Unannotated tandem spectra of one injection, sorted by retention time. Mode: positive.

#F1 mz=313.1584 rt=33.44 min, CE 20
m/z 91.059: 100
m/z 311.207: 44
m/z 149.029: 37

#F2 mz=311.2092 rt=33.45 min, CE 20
m/z 91.058: 100
m/z 311.207: 35
m/z 149.029: 31

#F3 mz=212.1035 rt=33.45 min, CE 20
m/z 212.103: 100

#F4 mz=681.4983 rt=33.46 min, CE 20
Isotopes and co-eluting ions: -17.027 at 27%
m/z 663.466: 100
m/z 664.469: 47
m/z 607.402: 19
m/z 665.468: 11

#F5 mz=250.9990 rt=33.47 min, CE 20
m/z 223.984: 100
m/z 241.994: 67
m/z 196.971: 59

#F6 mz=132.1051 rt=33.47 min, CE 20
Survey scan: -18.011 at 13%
m/z 86.101: 100
m/z 89.075: 35

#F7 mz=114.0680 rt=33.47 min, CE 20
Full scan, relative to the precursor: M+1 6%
m/z 114.071: 100
m/z 70.069: 62

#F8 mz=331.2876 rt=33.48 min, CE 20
m/z 91.058: 100
m/z 149.031: 41

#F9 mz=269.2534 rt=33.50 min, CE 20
m/z 250.995: 100
m/z 241.993: 47
m/z 223.982: 44
m/z 251.991: 30
m/z 98.988: 12

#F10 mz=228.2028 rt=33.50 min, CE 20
m/z 95.090: 100
m/z 83.090: 67
m/z 67.058: 65
m/z 69.074: 64

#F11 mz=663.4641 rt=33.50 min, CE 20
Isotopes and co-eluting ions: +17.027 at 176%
m/z 663.472: 100

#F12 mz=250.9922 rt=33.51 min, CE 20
m/z 223.983: 100
m/z 241.994: 78
m/z 250.994: 62
m/z 196.972: 52

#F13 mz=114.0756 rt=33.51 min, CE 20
m/z 70.068: 100

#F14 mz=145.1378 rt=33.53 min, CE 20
m/z 98.101: 100
m/z 121.971: 99

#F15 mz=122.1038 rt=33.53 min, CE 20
m/z 122.101: 100

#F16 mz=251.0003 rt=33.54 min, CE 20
m/z 241.993: 100
m/z 223.984: 99
m/z 196.971: 68

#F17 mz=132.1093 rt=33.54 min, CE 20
m/z 86.101: 100

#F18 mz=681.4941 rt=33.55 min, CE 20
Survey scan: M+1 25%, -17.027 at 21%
m/z 663.465: 100
m/z 664.469: 40
m/z 607.405: 20
m/z 665.470: 14
m/z 608.409: 10

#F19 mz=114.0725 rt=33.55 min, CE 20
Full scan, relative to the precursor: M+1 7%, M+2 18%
m/z 70.069: 100
m/z 114.071: 69

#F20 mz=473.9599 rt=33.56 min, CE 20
m/z 473.964: 100
m/z 464.962: 89

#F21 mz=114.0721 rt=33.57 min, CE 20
m/z 114.070: 100
m/z 70.068: 62

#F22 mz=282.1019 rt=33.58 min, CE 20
m/z 73.032: 100

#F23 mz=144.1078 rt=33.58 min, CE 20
m/z 121.972: 100

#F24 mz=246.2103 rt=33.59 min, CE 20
m/z 246.213: 100

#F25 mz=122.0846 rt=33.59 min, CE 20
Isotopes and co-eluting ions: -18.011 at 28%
m/z 80.053: 100

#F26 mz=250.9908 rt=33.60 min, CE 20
m/z 223.984: 100
m/z 241.994: 88
m/z 196.971: 76

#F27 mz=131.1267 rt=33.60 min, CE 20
m/z 86.101: 100
m/z 89.075: 27

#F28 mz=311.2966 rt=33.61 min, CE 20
m/z 91.058: 100
m/z 149.030: 67

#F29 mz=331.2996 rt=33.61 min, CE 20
m/z 91.058: 100
m/z 149.029: 40

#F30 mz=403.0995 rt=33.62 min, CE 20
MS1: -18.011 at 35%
m/z 403.101: 100

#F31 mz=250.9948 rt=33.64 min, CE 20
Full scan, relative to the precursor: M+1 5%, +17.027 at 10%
m/z 223.983: 100
m/z 241.995: 83
m/z 196.972: 58
m/z 250.994: 47

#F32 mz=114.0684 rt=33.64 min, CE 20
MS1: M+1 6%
m/z 114.071: 100
m/z 70.070: 41

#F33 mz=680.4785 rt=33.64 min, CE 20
m/z 663.465: 100
m/z 664.470: 40
m/z 607.401: 16
m/z 608.405: 12
m/z 665.470: 10

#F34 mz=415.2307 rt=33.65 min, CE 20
m/z 119.090: 100

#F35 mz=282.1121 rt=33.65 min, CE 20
m/z 73.033: 100

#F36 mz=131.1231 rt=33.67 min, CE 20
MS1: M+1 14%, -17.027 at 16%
m/z 86.100: 100
m/z 131.122: 26
m/z 89.075: 18

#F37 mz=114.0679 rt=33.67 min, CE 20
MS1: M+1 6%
m/z 114.071: 100
m/z 70.069: 96

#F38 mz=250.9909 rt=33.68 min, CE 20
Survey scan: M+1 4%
m/z 223.982: 100
m/z 241.994: 83
m/z 196.972: 57

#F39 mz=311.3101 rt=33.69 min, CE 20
m/z 91.058: 100
m/z 95.089: 25

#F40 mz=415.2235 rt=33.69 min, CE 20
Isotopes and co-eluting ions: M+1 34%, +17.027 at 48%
m/z 119.090: 100

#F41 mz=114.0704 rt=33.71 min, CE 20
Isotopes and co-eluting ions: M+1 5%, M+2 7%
m/z 114.070: 100
m/z 70.068: 57

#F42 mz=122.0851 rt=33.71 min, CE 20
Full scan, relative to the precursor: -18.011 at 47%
m/z 122.101: 100

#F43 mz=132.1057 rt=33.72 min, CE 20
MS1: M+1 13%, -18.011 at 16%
m/z 86.100: 100
m/z 89.075: 26

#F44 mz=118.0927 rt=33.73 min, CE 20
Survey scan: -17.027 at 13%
m/z 72.084: 100
m/z 70.069: 27

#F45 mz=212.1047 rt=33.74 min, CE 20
m/z 212.101: 100
m/z 168.083: 87

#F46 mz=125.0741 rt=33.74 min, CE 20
m/z 125.076: 100
m/z 84.048: 95

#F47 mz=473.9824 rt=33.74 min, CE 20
m/z 473.967: 100

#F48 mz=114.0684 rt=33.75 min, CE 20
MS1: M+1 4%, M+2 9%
m/z 114.071: 100
m/z 70.069: 90

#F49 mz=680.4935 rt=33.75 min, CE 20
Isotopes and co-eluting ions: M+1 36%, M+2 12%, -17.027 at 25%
m/z 663.467: 100
m/z 664.468: 44
m/z 607.402: 17
m/z 665.468: 13
m/z 608.401: 10

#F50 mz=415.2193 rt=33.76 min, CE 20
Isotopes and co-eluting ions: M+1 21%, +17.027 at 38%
m/z 119.091: 100
m/z 135.086: 31

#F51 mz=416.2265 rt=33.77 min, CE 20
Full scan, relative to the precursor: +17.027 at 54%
m/z 119.091: 100
m/z 135.086: 22

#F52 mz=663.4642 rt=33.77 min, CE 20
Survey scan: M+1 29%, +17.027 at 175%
m/z 663.470: 100

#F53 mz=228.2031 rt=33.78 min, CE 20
m/z 95.090: 100
m/z 109.107: 72

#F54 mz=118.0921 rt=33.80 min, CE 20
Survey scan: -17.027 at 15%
m/z 72.085: 100

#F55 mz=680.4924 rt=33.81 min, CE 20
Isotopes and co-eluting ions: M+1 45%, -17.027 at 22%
m/z 663.466: 100
m/z 664.466: 48
m/z 607.405: 25
m/z 608.413: 13
m/z 665.473: 12

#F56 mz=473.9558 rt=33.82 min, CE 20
m/z 464.965: 100

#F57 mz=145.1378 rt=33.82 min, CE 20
m/z 98.100: 100
m/z 121.971: 90

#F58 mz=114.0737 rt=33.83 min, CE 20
m/z 114.071: 100
m/z 70.069: 50

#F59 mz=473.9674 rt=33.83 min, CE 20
m/z 473.969: 100

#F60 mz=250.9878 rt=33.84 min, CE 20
m/z 223.983: 100
m/z 241.993: 73
m/z 196.971: 61

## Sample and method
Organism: Homo sapiens
Mass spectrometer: Bruker Impact II QqTOF
Preparation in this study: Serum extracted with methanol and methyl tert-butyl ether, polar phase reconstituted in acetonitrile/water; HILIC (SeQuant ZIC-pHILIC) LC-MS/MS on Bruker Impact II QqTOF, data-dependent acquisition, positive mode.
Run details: clinical group: compensated NAFLD-related cirrhosis; method: HILIC; SeQuant ZIC-pHILIC Column; Bruker Impact II QqTOF; material: serum; chromatography: HILIC; SeQuant ZIC-pHILIC Column
Title: Cirrhosis-related metabolomics study
